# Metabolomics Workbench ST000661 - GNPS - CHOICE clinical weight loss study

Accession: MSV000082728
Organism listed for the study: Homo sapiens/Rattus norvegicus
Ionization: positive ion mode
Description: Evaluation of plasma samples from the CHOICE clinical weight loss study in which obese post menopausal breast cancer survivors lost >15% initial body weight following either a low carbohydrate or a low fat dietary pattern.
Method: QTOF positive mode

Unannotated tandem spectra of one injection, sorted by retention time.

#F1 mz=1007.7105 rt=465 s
813.6850 100
1007.7148 22
184.0739 14

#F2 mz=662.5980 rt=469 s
339.2897 100
627.5333 99
363.2911 83
645.5454 80
289.2530 17
337.2732 14
365.3116 10
271.2444 8
644.6050 8
135.1167 5
121.1040 5
367.3210 4

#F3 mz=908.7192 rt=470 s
850.6669 100
908.7092 24
184.0745 11

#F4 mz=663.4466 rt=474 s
663.4535 100
607.3954 39
551.3209 29
495.2674 28
646.5480 16
628.5496 11
628.5280 9
339.2856 9
439.2085 8
340.2990 8
383.1339 5
313.2748 3
315.2638 3
551.3725 3
363.2917 3
551.3478 3
313.2888 2
646.5863 2
469.0634 2
364.2857 2

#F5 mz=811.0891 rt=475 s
792.6707 100
630.6162 37
264.2672 37
612.6076 16
184.0737 12
617.5174 6
627.5953 5
252.2722 4
282.2810 4
648.6282 4
808.0361 4

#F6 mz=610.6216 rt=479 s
264.2635 100
313.2757 93
339.2853 65
224.2433 13
59.0630 7

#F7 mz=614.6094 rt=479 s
579.5274 100
314.2773 25
340.2940 23
341.2961 17
315.2812 13
313.2748 12
339.2912 11
597.5361 7

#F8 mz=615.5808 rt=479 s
580.5287 100
314.2788 21
341.2959 18
315.2795 16
340.2934 14
579.5270 9
316.2798 8
598.5332 7
342.2983 6
578.5250 6
339.2927 4

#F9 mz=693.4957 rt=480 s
693.4967 100
633.4769 94
321.2079 53
295.1971 10
377.2289 8
573.4515 6
377.2499 5
339.2152 5

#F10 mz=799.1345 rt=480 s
411.0464 100
217.0169 36
605.0760 25
781.0755 10
587.0527 6
587.0816 5

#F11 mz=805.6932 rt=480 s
805.6948 100
184.0748 13
186.0784 6
185.0766 6
746.4855 3
762.5419 2
746.4655 2
803.1857 1
622.4734 1
787.7070 1
803.0889 1
745.4981 1
745.6329 1
187.0740 1
146.9887 1
803.1419 1

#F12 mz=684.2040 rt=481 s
684.2023 100
429.0889 33
341.0175 23
355.0698 14
221.0852 6
281.0518 4
400.9883 3
207.0321 3
266.9991 3
643.5305 3
147.0663 2
475.0061 1

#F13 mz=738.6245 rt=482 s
738.6158 100
465.3553 33
549.4901 17
467.3716 16
577.5192 12
369.3507 12
465.3200 11
493.3954 5
339.2856 4
703.5795 4
439.2984 3
678.4702 3
280.2661 3
437.9615 2
147.1142 2
580.5422 2
563.4985 2
549.5292 2

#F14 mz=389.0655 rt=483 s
195.0362 100
116.9690 33
371.0547 16
389.0659 5

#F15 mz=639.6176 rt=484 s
604.5389 100
340.2934 49
339.2898 44
622.5459 7

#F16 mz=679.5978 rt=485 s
679.5931 100
59.0650 41
59.0777 10
408.3276 9
602.5830 6

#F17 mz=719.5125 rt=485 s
719.5135 100
321.2087 64
659.4825 29
659.5074 21
377.2374 8
319.1949 8
659.5403 4
339.2356 4

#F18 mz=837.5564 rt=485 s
643.5259 100
778.6061 68
837.5530 37
654.6157 33
217.0181 28
643.5831 8

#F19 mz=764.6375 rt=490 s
579.5334 100
764.6310 54
575.5038 14
491.3677 10
467.3720 8
762.1798 5
282.2822 5
306.2820 4

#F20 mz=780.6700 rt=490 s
780.6718 100
264.2694 11
600.6085 7
721.4825 4
745.6146 3
184.0744 3
250.2530 3
575.5068 3
597.4753 3
588.6043 2
618.6266 2
602.6558 2
737.5482 2
602.6163 2
639.5792 1
778.1220 1
252.2696 1
763.6359 1
656.6297 1
361.2673 1
481.3792 1
444.3349 1

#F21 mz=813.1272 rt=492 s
184.0754 100
619.0405 62
813.1180 51
632.6348 24
795.0488 21
264.2680 19
185.0724 10
649.6256 10
618.0108 9
265.2739 9
411.0444 8
265.2875 6

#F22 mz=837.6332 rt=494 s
778.6086 100
654.6163 57

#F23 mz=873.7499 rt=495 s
815.7003 100
184.0731 30
654.6154 30
778.6126 23
837.6766 12
814.5818 7

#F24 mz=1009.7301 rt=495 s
815.7013 100
1009.7317 35
184.0734 13

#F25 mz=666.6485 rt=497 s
666.6434 100
648.6282 32
631.5717 8
649.5693 8
631.5511 7
59.0637 6
337.2767 4
282.2773 3
630.6202 3
264.2713 3
369.3544 2
364.2958 2
590.5759 2
368.3361 2
369.3384 2
300.2883 2
236.2418 2
340.2893 1
318.2980 1

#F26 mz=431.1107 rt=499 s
237.0832 100
195.0360 72
116.9682 21
431.1148 5

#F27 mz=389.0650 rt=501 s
195.0363 100
116.9688 34
371.0547 17
389.0633 5
134.9789 5

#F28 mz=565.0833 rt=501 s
371.0543 100
195.0360 30
329.0073 15
565.0806 7
310.9959 7

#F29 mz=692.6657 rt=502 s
692.6646 100
59.0639 9
616.6047 8
674.6456 3
577.4911 3
59.0696 2
280.2710 2
675.5746 2
594.5079 2
59.0806 1
184.0735 1

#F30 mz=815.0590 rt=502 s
796.6893 100
621.0406 72
603.0288 69
797.0551 62
427.0128 44
815.0670 28
634.6411 27
184.0733 19
616.6270 13
633.6312 12
264.2658 12
265.2706 11
266.2752 5
652.6444 4

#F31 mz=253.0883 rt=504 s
195.0358 100
116.9685 74
59.0643 46
253.0894 9
134.9781 7
114.9526 4

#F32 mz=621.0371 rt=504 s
427.0124 100
621.0406 72
603.0321 52
324.9066 21
445.0305 13
232.9870 9

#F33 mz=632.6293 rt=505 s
632.6237 100
265.2719 20
264.2700 19
266.2749 10
614.6141 9
283.2845 7
283.2975 3
282.2798 2
602.6010 2

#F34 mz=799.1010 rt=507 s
411.0458 100
217.0178 49
605.0746 25
587.0544 13
799.1003 11

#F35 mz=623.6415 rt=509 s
605.6043 100
264.2693 13
265.2708 10
236.2365 8
587.5930 7
237.2404 6

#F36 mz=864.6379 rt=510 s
670.6113 100
217.0192 11
670.6447 11

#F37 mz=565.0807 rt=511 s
371.0538 100
195.0364 30
329.0073 14
565.0800 9
310.9975 7

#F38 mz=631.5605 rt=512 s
631.5670 100
262.2518 29
264.2679 24
265.2701 21
263.2564 19
613.6060 14
601.6118 9
613.6332 7
283.2803 7
282.2843 6
250.2558 6
280.2638 5
265.2890 5
251.2718 4
195.0317 3
252.2678 3
253.2830 3
251.2537 3
81.0744 2
149.1379 1

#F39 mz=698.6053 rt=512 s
698.6105 100
369.3524 98
663.5690 16
295.2252 9
696.3879 7
273.2504 4
161.1340 4

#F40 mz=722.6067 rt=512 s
722.6016 100
369.3516 65
581.5513 23
703.5583 19
551.3260 11
368.1937 9
451.2398 5
687.5543 5
133.1019 4
215.1812 3

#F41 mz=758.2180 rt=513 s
758.2215 100
281.0512 17
503.1065 12
429.0882 9
341.0178 8
355.0710 5
415.0344 5
221.0838 3
147.0655 2
326.9652 2
207.0318 1
299.0642 1
741.1891 1
755.8597 1
563.0780 1
266.9973 1

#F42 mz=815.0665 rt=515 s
603.0273 100
621.0387 99
797.0563 73
427.0113 60
815.0698 47
324.9064 7
184.0722 5
445.0202 5

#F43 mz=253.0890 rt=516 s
195.0358 100
116.9685 75
59.0641 40
253.0898 9
134.9781 5

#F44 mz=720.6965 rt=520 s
720.6983 100
579.5280 40
644.6268 18
579.5609 17
59.0629 12
184.0698 11
369.3554 10
335.2235 7

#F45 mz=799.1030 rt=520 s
411.0453 100
217.0174 53
605.0714 34
587.0550 13
799.0983 9
781.0775 4

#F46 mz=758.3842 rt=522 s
758.3807 100
184.0737 36
281.0500 8
503.1140 4
415.0782 3
355.0678 2
221.0810 2

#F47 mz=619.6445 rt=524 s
264.2687 100
265.2706 65
601.6122 60
250.2516 53
251.2545 39
283.2835 17
589.6213 11
617.6183 11
282.2826 10
253.2677 10
236.2349 8
239.2639 7
252.2689 7
589.6340 6
268.2583 6
265.2944 5

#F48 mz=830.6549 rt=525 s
184.0728 100
195.0363 61
771.4803 22
689.6370 16
647.5130 12
599.5028 11
723.3406 8
827.9781 5
812.5093 5
636.6287 5

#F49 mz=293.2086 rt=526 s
293.2097 100
232.9823 70
146.8729 38
250.9972 8
108.0727 8
148.8878 8
146.8842 6

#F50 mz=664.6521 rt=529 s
664.6580 100
646.6492 62
629.5405 30
496.2689 12
608.3972 9
552.3328 9
282.3175 6
647.5444 5
608.3783 5
495.2588 4
440.2094 4
298.3121 4
646.5479 3
284.2936 3
628.6308 3

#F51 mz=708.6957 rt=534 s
708.6957 100
59.0647 17
672.6281 14
575.5020 9
435.3443 8
411.3479 7
409.3289 3
603.5381 2
264.2704 2
632.6260 1
706.4809 1
632.6487 1
706.4540 1
493.4191 1
575.5441 1

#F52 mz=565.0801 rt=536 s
371.0540 100
195.0361 30
329.0089 13
565.0820 6
310.9958 5

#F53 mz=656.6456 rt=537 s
656.6450 100
647.4605 30
441.2928 11
591.3925 8
347.1767 5
291.1137 5
309.0482 3
579.3559 2
654.5541 2
347.1901 1

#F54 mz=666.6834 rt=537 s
384.3353 100
631.5465 71
648.6521 58
383.3265 55
648.6732 29
59.0640 4

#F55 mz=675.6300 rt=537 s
675.6368 100
657.4726 5
184.0780 3

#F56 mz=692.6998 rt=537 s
692.6984 100
59.0656 21
657.5934 11
657.5589 8
577.5460 7
393.3302 7
184.0742 4

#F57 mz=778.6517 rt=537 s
743.6281 100
778.6511 65
473.3334 24
725.6133 20
221.0474 18
761.6268 17
575.5033 17
710.3774 13
595.4736 8
731.6224 8
461.2879 6
505.3915 6
495.4372 6

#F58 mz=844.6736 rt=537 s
844.6779 100
195.0358 86
786.6054 11
184.0730 9
116.9673 6
827.7027 6
573.4937 6
549.4911 5

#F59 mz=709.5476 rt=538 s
709.5524 100
550.4922 18
341.2076 8
707.2897 7
438.3666 6
608.4369 4
576.5013 4
464.3784 4
549.4894 2
95.0855 1

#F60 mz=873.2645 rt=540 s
873.2604 100
867.6882 56
59.0628 7
867.7301 6
867.7588 3

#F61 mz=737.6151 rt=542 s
737.6163 100
702.5735 11
579.5357 10
59.0640 6
278.2859 5
178.9982 4
702.5970 4
720.5695 4
432.2807 3
180.0013 3
719.6080 3
431.2779 2
720.5165 2
619.5086 2
639.5803 2
577.4990 1
59.0795 1
266.2873 1
578.5214 1

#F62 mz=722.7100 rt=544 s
722.7131 100
686.6440 16
59.0632 11
575.4999 8
425.3651 6
581.5389 5
437.3547 4
720.1843 3
720.4455 3
449.3575 3
59.0747 3
549.4866 3
451.2088 2
686.6671 2
646.6498 2
646.6874 1
589.5415 1
437.3788 1
423.3345 1

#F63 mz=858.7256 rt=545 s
858.7213 100
195.0359 34
184.0739 14
853.7200 5
841.6896 4
775.5372 3
116.9688 3
793.5489 2
577.5166 2
856.0067 2
646.6760 1
